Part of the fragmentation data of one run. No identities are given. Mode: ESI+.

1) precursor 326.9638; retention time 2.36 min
268.8412; 100
180.2269; 73
322.3368; 67
320.6956; 61
64.0910; 53

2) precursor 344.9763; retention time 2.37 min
344.9758; 100
261.0301; 80
285.0112; 41
223.0761; 31
201.1628; 27
233.9023; 25

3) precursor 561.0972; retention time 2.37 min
447.0487; 100
539.9958; 73
414.1307; 65
129.5635; 62
65.1008; 58

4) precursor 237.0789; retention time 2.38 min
237.0792; 100
223.0647; 19
85.9269; 7
179.8092; 6
233.1985; 6
224.0312; 6

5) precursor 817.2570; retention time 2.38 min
59.0613; 100
137.3008; 4

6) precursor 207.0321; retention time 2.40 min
75.7346; 100
130.5444; 87
81.7311; 84
69.5326; 83
81.7262; 83
95.7873; 78
53.1678; 66

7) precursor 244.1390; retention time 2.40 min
119.0192; 100
161.0658; 78
179.0763; 70
142.0350; 63
137.0297; 62
160.0456; 29
228.0400; 19
101.0091; 7
226.0622; 6
87.0459; 4
183.9952; 4
108.1159; 4
139.0513; 4

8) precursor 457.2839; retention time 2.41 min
341.2351; 100
418.8905; 35
376.2676; 34
69.0724; 30
57.9111; 23

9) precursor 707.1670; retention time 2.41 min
339.7524; 100
538.7817; 97
232.8277; 93
224.1361; 88
61.8886; 83

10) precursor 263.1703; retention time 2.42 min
119.0192; 100
137.0296; 78
179.0763; 75
161.0658; 70
161.0414; 9
166.1887; 8
109.9906; 7

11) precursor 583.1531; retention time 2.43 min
91.0579; 100
135.8651; 24
265.0371; 23
97.0087; 21
62.9010; 19

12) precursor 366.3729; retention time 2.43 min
287.5210; 100
99.4079; 96
87.4512; 91
74.3321; 89
70.0360; 89
110.7024; 87
95.6656; 87
72.3325; 86
57.9799; 85
77.2768; 85
112.7297; 82
64.7245; 80

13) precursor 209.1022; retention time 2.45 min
167.0554; 100
135.0805; 52
149.0233; 47
149.0436; 11
209.1021; 6
169.0347; 5
167.0340; 4

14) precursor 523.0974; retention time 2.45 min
91.0580; 100
359.0271; 37
167.0557; 19
73.0476; 15
344.9762; 8
418.9915; 7
483.4661; 6
129.0314; 6
505.7813; 5
169.1799; 5
79.9408; 5

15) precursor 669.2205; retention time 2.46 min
59.0613; 100

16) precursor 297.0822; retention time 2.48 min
283.0305; 100
281.0512; 27
91.0580; 25
266.9987; 19
225.0426; 13
256.2634; 13
73.0476; 8
265.0206; 5
102.8887; 4
93.0153; 4

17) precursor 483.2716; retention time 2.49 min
483.2692; 100
91.0580; 51
202.0920; 38
165.9115; 34
107.0795; 32
255.2587; 32
204.8941; 31
93.0551; 30
106.0095; 30
55.0365; 25

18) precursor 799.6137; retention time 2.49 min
175.0453; 100
399.2950; 83
441.3039; 76
124.8438; 65
153.0371; 64
117.8786; 62

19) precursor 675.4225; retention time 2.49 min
675.4223; 100
243.9579; 45
140.9746; 39
110.8594; 35
85.9597; 34

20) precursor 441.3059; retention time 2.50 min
175.0452; 100
361.2810; 16
441.3072; 13
193.0558; 8
422.0887; 6
212.9836; 6
158.0627; 6
376.7372; 6

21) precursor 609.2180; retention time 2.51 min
59.0612; 100
492.4487; 9
452.1534; 8
557.8343; 8
243.1113; 7
52.9554; 6

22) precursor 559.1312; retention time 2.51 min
559.1302; 100
92.1607; 86
204.7965; 52
306.4242; 51
68.7240; 49
94.3171; 46
99.0896; 45
147.4996; 43
50.4479; 41
88.3618; 41

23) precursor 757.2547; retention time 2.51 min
59.0613; 100
550.5556; 17
63.7680; 17
180.4550; 16
139.0012; 15
77.8136; 15
137.6179; 14
118.6677; 14
86.4949; 14
60.8749; 13
84.5679; 12
53.1988; 11
56.3497; 11

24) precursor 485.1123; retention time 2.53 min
485.1133; 100
197.1053; 80
363.7577; 76
437.8454; 74
205.1460; 67
426.9110; 65
420.2065; 59

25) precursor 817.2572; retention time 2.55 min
59.0612; 100
614.9788; 14
472.3325; 14
512.5143; 13
363.1533; 13
374.0479; 12

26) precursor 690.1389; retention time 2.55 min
534.9675; 100
167.0555; 96
91.0579; 89
552.9822; 34
328.8879; 33
429.2188; 32
507.3480; 30
444.0288; 30
457.2955; 29
251.2371; 26
70.9482; 23
50.0185; 23
51.9928; 21
50.0309; 19
50.9026; 18

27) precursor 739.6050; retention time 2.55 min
381.2985; 100
364.9655; 84
414.1541; 78
564.4138; 77
380.8683; 67
53.9636; 56

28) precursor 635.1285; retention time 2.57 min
635.1283; 100
91.0582; 38
600.7200; 32
156.9135; 29
108.1458; 29
305.7095; 27
108.9318; 26
469.6797; 26
56.0160; 23
93.0639; 23

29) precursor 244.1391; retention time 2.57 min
119.0193; 100
161.0658; 80
179.0766; 60
137.0295; 60
142.0348; 54
160.0453; 21
101.0089; 10
179.0517; 4
184.0823; 4
183.1553; 4
227.8850; 4
126.9971; 3

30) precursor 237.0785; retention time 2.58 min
237.0793; 100
223.0636; 21
106.9359; 13
84.5701; 12
70.6276; 12
74.3842; 10

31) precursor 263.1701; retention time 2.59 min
161.0656; 100
119.0192; 97
179.0763; 83
137.0295; 70
101.0087; 11
161.0410; 8
246.0107; 7
197.2517; 7

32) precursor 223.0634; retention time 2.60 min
223.0634; 100
207.0332; 15
177.0588; 6
201.9651; 5

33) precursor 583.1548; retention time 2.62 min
91.0578; 100
286.2173; 19
320.1028; 18
82.0482; 18
73.0476; 16

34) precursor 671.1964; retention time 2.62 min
59.0611; 100
91.0583; 46
518.4099; 39
378.1852; 37
350.1086; 37
62.0126; 28

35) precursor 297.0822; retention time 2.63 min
283.0305; 100
281.0508; 38
91.0578; 25
266.9990; 21
256.2633; 16
225.0432; 10
73.0475; 8
287.3283; 6
231.0723; 6
147.8930; 6

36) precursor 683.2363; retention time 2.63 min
59.0613; 100
136.0206; 21
136.6476; 19
214.5721; 19
106.4694; 18
110.5950; 16
62.7887; 16
86.0125; 16
63.2341; 16

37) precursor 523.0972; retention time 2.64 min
91.0579; 100
359.0298; 37
115.0141; 23
155.2054; 23
109.6608; 23
118.3278; 23
64.1932; 21
66.1379; 20
80.6238; 19
57.2217; 19
54.1471; 18
63.7894; 17

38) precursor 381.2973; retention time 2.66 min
381.2946; 100
120.1387; 92
114.9231; 91
163.8703; 86

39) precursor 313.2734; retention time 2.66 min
313.2734; 100
131.9072; 82
157.1411; 80
95.0673; 73
51.0306; 73
137.0667; 72
59.9372; 66

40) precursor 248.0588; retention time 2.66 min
225.0427; 100
237.4819; 35
104.9923; 31
51.9719; 27
123.6341; 25

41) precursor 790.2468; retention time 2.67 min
547.8459; 100
748.7228; 94
355.0665; 91
72.0184; 90
63.8911; 69

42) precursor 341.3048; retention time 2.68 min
299.0620; 100
341.3021; 6
91.0582; 4
57.0708; 4
173.0977; 4

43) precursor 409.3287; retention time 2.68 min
384.0774; 100
352.8231; 100
80.9944; 74
61.0093; 70

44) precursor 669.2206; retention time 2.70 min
91.0579; 100
59.0613; 55
534.1188; 45
310.1650; 42
134.8933; 41
593.0292; 40
76.9973; 38
327.9783; 35
283.6956; 34
85.0226; 31

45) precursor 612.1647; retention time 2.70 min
91.0580; 100
523.3742; 77
182.9597; 66
386.1884; 63
325.6592; 59
269.0563; 59
89.9680; 56
54.9350; 54
104.1111; 54
67.9589; 50

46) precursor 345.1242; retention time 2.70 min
261.0300; 100
170.9495; 15
128.3179; 14
69.8081; 13
100.3807; 13
64.9110; 11
55.8207; 10

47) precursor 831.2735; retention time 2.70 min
596.3444; 100
580.5835; 90
524.0511; 86
187.1154; 76

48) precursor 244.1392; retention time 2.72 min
119.0191; 100
161.0658; 67
137.0295; 66
179.0765; 65
142.0349; 57
160.0453; 24
101.0091; 11
184.0816; 5
161.0399; 4
195.8485; 4
124.0247; 4
139.9436; 3
54.0550; 3

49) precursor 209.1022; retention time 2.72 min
167.0554; 100
149.0234; 85
135.0805; 81
149.0448; 9
107.0491; 8
169.0344; 6
101.9159; 3
167.0885; 3

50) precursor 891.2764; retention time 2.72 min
92.1625; 100
262.3986; 75
767.7258; 74
68.3731; 71
116.2071; 70
63.7455; 58

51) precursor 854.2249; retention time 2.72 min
91.0581; 100
167.0556; 100
798.9372; 74
313.1726; 67
715.2462; 62
284.1431; 60
73.9675; 56

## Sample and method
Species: Homo sapiens
Instrument: Thermo Scientific Q Exactive Orbitrap
Method: lipidomics positive mode
Treatment: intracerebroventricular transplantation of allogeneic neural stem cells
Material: cerebrospinal fluid
Time: 1 month after transplantation
Clinical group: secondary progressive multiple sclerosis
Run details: time group: FU1
Data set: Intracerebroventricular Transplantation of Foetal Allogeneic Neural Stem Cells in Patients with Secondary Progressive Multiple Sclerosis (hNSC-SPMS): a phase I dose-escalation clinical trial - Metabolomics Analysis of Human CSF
